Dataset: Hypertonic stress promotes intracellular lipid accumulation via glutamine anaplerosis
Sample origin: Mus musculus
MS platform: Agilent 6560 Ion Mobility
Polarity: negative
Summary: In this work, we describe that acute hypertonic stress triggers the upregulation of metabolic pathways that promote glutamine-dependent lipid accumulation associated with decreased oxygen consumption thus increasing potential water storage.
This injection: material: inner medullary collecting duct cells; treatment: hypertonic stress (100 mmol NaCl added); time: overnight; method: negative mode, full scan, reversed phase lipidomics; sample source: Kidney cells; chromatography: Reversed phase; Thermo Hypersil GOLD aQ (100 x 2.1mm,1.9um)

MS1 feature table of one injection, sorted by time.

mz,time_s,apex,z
265.1477,672,1.4e4,-
587.3083,672,1.3e4,-
677.3583,672,1.3e4,-
137.0606,672,1.3e4,-
313.2380,672,1.3e4,-
259.1180,672,1.2e4,-
679.3639,672,1.2e4,-
675.3421,672,1.2e4,-
863.6900,672,1.2e4,-
373.1861,672,1.2e4,-
341.2326,672,1.2e4,-
579.2926,672,1.1e4,-
327.2534,672,1.1e4,-
610.5486,672,1.1e4,-
317.1594,672,1.1e4,-
657.3474,672,1.1e4,-
653.3326,672,1.1e4,-
681.3701,672,1.1e4,-
853.6913,672,1.0e4,-
541.2774,672,1.0e4,-
257.1025,672,1.0e4,-
608.2908,672,9.9e3,-
445.2062,672,9.5e3,-
721.6327,673,2.4e4,1
637.5580,673,2.2e4,-
459.2279,673,1.9e4,-
649.5770,673,1.9e4,-
665.5641,673,1.8e4,-
521.4925,673,1.6e4,-
665.6033,673,1.6e4,-
918.5470,673,1.5e4,-
763.6287,673,1.2e4,-
511.4347,673,1.1e4,-
787.5171,674,1.4e4,-
734.4837,675,1.7e4,1
129.0189,676,1.5e4,-
659.0348,677,1.1e4,-
679.0371,677,8.9e3,-
664.4185,678,1.1e4,-
697.0390,678,9.8e3,-
807.0481,678,9.5e3,-
333.0109,678,9.0e3,-
315.0060,678,8.3e3,-
875.0542,678,7.8e3,-
573.0276,679,1.1e4,-
493.0210,679,1.0e4,-
453.0155,679,1.0e4,-
353.0080,679,9.8e3,-
873.0538,679,8.0e3,-
655.0354,680,1.1e4,-
451.0149,680,1.0e4,-
501.0216,680,1.0e4,-
365.0112,680,9.8e3,-
675.0370,680,9.8e3,-
813.5366,681,1.9e4,1
685.5287,681,1.6e4,1
541.0262,681,1.0e4,-
1475.0706,681,1.0e4,1
479.0203,681,1.0e4,-
511.0211,681,1.0e4,-
387.0145,681,1.0e4,-
539.0249,681,9.7e3,-
343.0053,681,9.3e3,-
279.0029,681,8.3e3,-
263.0025,681,7.8e3,-
265.0093,681,7.7e3,-
660.4604,682,1.7e4,1
351.0066,682,1.3e4,-
385.0100,682,1.1e4,-
287.0001,682,1.1e4,-
463.0168,682,1.1e4,-
443.0156,682,1.1e4,-
241.0084,682,1.1e4,-
264.9915,682,1.1e4,-
641.0339,682,1.0e4,-
461.0181,682,1.0e4,-
757.0439,682,1.0e4,-
521.0235,682,8.9e3,-
1450.0662,682,7.7e3,-
867.5384,683,2.4e4,1
291.0055,683,1.4e4,-
363.0084,683,1.3e4,-
259.0012,683,1.3e4,-
269.0015,683,1.3e4,-
369.0053,683,1.2e4,-
357.0046,683,1.2e4,-
455.0158,683,1.2e4,-
381.0068,683,1.1e4,-
513.0219,683,1.1e4,-
289.0080,683,1.0e4,-
593.0298,683,1.0e4,-
409.0147,683,9.1e3,-
791.0455,683,9.0e3,-
194.9897,684,1.3e4,-
399.0114,684,1.2e4,-
226.9965,684,1.2e4,-
242.9886,684,1.2e4,-
487.0190,684,1.2e4,-
473.0169,684,1.2e4,-
565.0267,684,1.2e4,-
661.0345,684,1.1e4,-
247.0002,684,1.1e4,-
407.0116,684,1.0e4,-
254.9876,684,1.0e4,-
419.0134,684,9.8e3,-
617.0312,684,9.7e3,-
789.0475,684,9.2e3,-
162.9825,684,8.6e3,-
186.9995,684,8.4e3,-
273.0152,684,8.0e3,-
309.0009,685,1.4e4,-
280.9997,685,1.3e4,-
204.9907,685,1.3e4,-
405.0141,685,1.2e4,-
383.0112,685,1.2e4,-
285.0005,685,1.2e4,-
806.5036,685,1.2e4,-
359.0041,685,1.2e4,-
469.0191,685,1.2e4,-
447.0177,685,1.1e4,-
431.0118,685,1.1e4,-
581.0252,685,1.1e4,-
569.0270,685,1.1e4,-
467.0163,685,1.1e4,-
489.0158,685,1.1e4,-
707.0402,685,1.0e4,-
389.0111,685,1.0e4,-
475.0186,685,1.0e4,-
297.0021,685,1.0e4,-
505.0195,685,1.0e4,-
747.0444,685,9.8e3,-
283.0028,685,9.7e3,-
267.0003,685,9.2e3,-
209.0033,685,9.2e3,-
244.9990,685,9.1e3,-
231.0040,685,9.1e3,-
1449.0675,685,8.4e3,-
393.0126,685,8.3e3,-
361.0092,686,1.1e4,-
527.0242,686,1.1e4,-
601.0303,686,1.1e4,-
219.0037,686,1.1e4,-
607.0312,686,1.0e4,-
349.0064,686,1.0e4,-
623.0331,686,9.9e3,-
230.9876,686,9.9e3,-
751.0438,686,9.7e3,-
263.0043,686,9.7e3,-
403.0121,686,9.6e3,-
535.0231,686,9.5e3,-
336.9990,686,9.3e3,-
773.0454,686,9.3e3,-
218.9880,686,9.3e3,-
257.0031,686,9.1e3,-
293.0006,686,9.1e3,-
507.0213,686,9.0e3,-
667.0378,686,8.8e3,-
180.9902,686,8.4e3,-
211.0005,686,8.3e3,-
337.0275,686,7.7e3,-
816.5022,687,1.9e4,1
323.0085,687,1.4e4,-
341.0051,687,1.4e4,-
757.5022,687,1.2e4,-
421.0123,687,1.1e4,-
375.0070,687,1.0e4,-
525.0232,687,9.9e3,-
761.0448,687,9.9e3,-
589.0290,687,9.9e3,-
325.0029,687,9.4e3,-
1452.0321,687,8.1e3,-
228.9910,687,7.7e3,-
220.9853,687,7.7e3,-
540.4635,688,2.5e4,1
688.4889,688,2.3e4,1
804.5197,688,1.3e4,1
401.0101,688,1.3e4,-
423.0115,688,1.2e4,-
529.0241,688,1.1e4,-
687.0387,688,1.0e4,-
696.5427,688,9.8e3,-
1561.0386,688,8.8e3,-
547.5090,688,8.3e3,-
222.9992,688,8.0e3,-
885.0567,688,7.9e3,-
1478.0454,689,1.3e4,1
331.0018,689,1.2e4,-
925.5062,689,1.2e4,-
657.0357,689,1.1e4,-
417.0113,689,1.1e4,-
633.0330,689,1.1e4,-
555.0250,689,1.0e4,-
559.0271,689,1.0e4,-
725.0400,689,9.9e3,-
729.0412,689,9.3e3,-
603.0303,689,9.1e3,-
853.0528,689,8.4e3,-
947.0601,689,7.8e3,-
545.0231,690,1.1e4,-
457.0165,690,1.0e4,-
623.5620,691,2.0e4,-
1587.0490,691,1.3e4,1
503.0199,691,1.1e4,-
409.0097,691,9.2e3,-
791.5201,691,9.2e3,-
827.0505,691,9.0e3,-
585.0284,691,8.9e3,-
733.5047,691,8.7e3,-
857.0524,691,8.4e3,-
1555.0794,691,8.1e3,-
1504.0586,692,1.6e4,1
299.0009,692,1.1e4,-
355.0113,693,1.2e4,-
511.0220,693,1.0e4,-
715.5100,693,9.4e3,-
274.9989,693,9.2e3,-
759.0430,693,9.0e3,-
495.4421,693,8.4e3,-
862.5609,693,8.2e3,-
423.3835,693,8.0e3,-
1613.0626,694,1.9e4,1
664.4191,694,1.8e4,1
694.4314,694,1.4e4,1
677.0357,694,1.1e4,-
255.0040,694,9.3e3,-
315.0058,694,8.9e3,-
951.5210,695,1.9e4,1
465.0178,695,1.2e4,-
911.5540,695,1.1e4,-
693.0372,695,9.8e3,-
841.0502,695,8.1e3,-
495.0204,696,1.1e4,-
471.0172,696,1.1e4,-
609.0309,696,1.1e4,-
397.0124,696,1.1e4,-
483.0182,696,1.0e4,-
321.0061,696,1.0e4,-
835.0507,696,9.5e3,-
713.0394,696,9.4e3,-
1194.9223,696,8.5e3,-
339.3267,697,2.2e4,-
319.0026,697,1.4e4,-
286.9948,697,1.3e4,-
413.0125,697,1.2e4,-
515.0210,697,1.1e4,-
567.0254,697,1.0e4,-
663.0340,697,1.0e4,-
639.0340,697,1.0e4,-
379.0084,697,1.0e4,-
769.0445,697,1.0e4,-
741.0412,697,1.0e4,-
543.0253,697,9.9e3,-
439.0132,697,9.9e3,-
591.0305,697,9.8e3,-
701.0393,697,9.8e3,-
619.0309,697,9.6e3,-
665.0358,697,9.6e3,-
523.0222,697,9.5e3,-
631.0304,697,9.1e3,-
275.0012,697,9.0e3,-
745.0418,697,9.0e3,-
679.5820,697,8.8e3,-
415.0134,698,1.2e4,-
561.0265,698,1.1e4,-
387.0118,698,1.1e4,-
563.0249,698,1.0e4,-
411.0125,698,9.8e3,-
809.0476,698,9.7e3,-
711.0398,698,9.5e3,-
685.0386,698,9.5e3,-
295.0044,698,9.1e3,-
777.0454,698,9.1e3,-
690.4343,698,8.6e3,-
843.0516,698,8.4e3,-
869.0539,698,8.4e3,-
1144.9260,698,8.2e3,-
627.0306,699,1.1e4,-
335.0054,699,1.1e4,-
289.0061,699,1.0e4,-
721.0412,699,9.8e3,-
739.0430,699,9.6e3,-
303.0020,699,9.2e3,-
799.0483,699,8.9e3,-
425.0132,699,8.6e3,-
909.0586,699,7.7e3,-
433.0135,700,1.3e4,-
579.0277,700,1.1e4,-
371.0092,700,1.0e4,-
667.0359,700,9.4e3,-
825.0493,700,8.6e3,-
714.5063,701,2.2e4,-
726.5305,701,1.6e4,-
621.5784,701,1.5e4,-
449.0153,701,1.1e4,-
753.0447,701,1.0e4,-
517.0204,701,9.6e3,-
787.0471,701,9.6e3,-
282.9991,701,9.2e3,-
703.0411,701,9.2e3,-
821.0494,701,8.7e3,-
871.0533,701,8.7e3,-
551.5303,702,1.4e4,-
391.0072,702,1.3e4,-
597.0284,702,1.1e4,-
867.5397,702,1.0e4,-
645.0320,702,9.7e3,-
900.5757,702,9.4e3,-
1449.0252,702,9.1e3,1
781.0472,702,8.9e3,-
766.5212,702,8.4e3,-
883.0539,702,8.1e3,-
1356.7979,702,8.0e3,-
859.0535,702,7.9e3,-
751.5228,702,7.9e3,-
1475.0337,703,2.5e4,1
367.0077,703,1.0e4,-
705.0395,703,1.0e4,-
224.9985,703,9.3e3,-
771.0457,703,9.1e3,-
699.0393,703,9.0e3,-
347.0068,703,8.5e3,-
893.0557,703,7.9e3,-
1492.0140,704,2.1e4,1
619.5663,704,2.0e4,-
1501.0516,704,1.1e4,1
345.0085,704,1.1e4,-
429.0150,704,1.0e4,-
477.0199,704,1.0e4,-
599.0286,704,9.5e3,-
783.0462,704,9.1e3,-
733.0417,704,9.1e3,-
885.0546,704,8.4e3,-
901.0558,704,7.9e3,-
893.5537,705,1.8e4,1
721.5443,705,1.2e4,-
737.0426,705,1.1e4,-
481.0169,705,1.0e4,-
625.0325,705,1.0e4,-
719.0405,705,9.9e3,-
651.0345,705,9.8e3,-
797.0476,705,9.5e3,-
689.0388,705,9.2e3,-
817.0497,705,9.1e3,-
763.0449,705,9.0e3,-
624.5651,705,8.5e3,-
839.0507,705,8.4e3,-
887.0551,705,8.3e3,-
897.0564,705,7.9e3,-
792.5321,706,1.5e4,1
563.4695,706,1.5e4,-
491.0193,706,1.1e4,-
673.0367,706,1.0e4,-
669.0361,706,1.0e4,-
695.0363,706,9.9e3,-
811.0494,706,9.6e3,-
803.0467,706,9.5e3,-
571.0280,706,9.5e3,-
635.0336,706,9.0e3,-
731.0411,706,9.0e3,-
939.0603,706,8.3e3,-
279.0012,706,8.0e3,-
437.0173,707,1.3e4,-
451.0149,707,1.1e4,-
313.0056,707,1.1e4,-
557.0264,707,1.1e4,-
519.0232,707,1.1e4,-
509.0227,707,1.1e4,-
587.0278,707,1.0e4,-
629.0321,707,1.0e4,-
329.0050,707,1.0e4,-
427.0152,707,1.0e4,-
613.0290,707,9.3e3,-
819.0487,707,9.1e3,-
815.0492,707,8.9e3,-
649.0340,707,8.9e3,-
793.0470,707,8.8e3,-
863.0543,707,8.3e3,-
813.5442,708,1.8e4,1
317.0038,708,1.1e4,-
715.0408,708,1.0e4,-
575.0282,708,1.0e4,-
377.0101,708,1.0e4,-
441.0125,708,1.0e4,-
671.0374,708,1.0e4,-
507.0215,708,9.8e3,-
743.0421,708,9.6e3,-
813.0496,708,8.9e3,-
292.9983,708,8.1e3,-
907.0574,708,7.9e3,-
770.5134,709,2.2e4,-
809.5300,709,1.6e4,1
868.5397,709,1.4e4,-
483.0170,709,1.2e4,-
817.5249,709,1.2e4,-
192.9909,709,1.1e4,-
551.0266,709,1.1e4,-
537.0226,709,1.1e4,-
710.4769,709,1.1e4,-
709.0383,709,1.1e4,-
611.0319,709,1.0e4,-
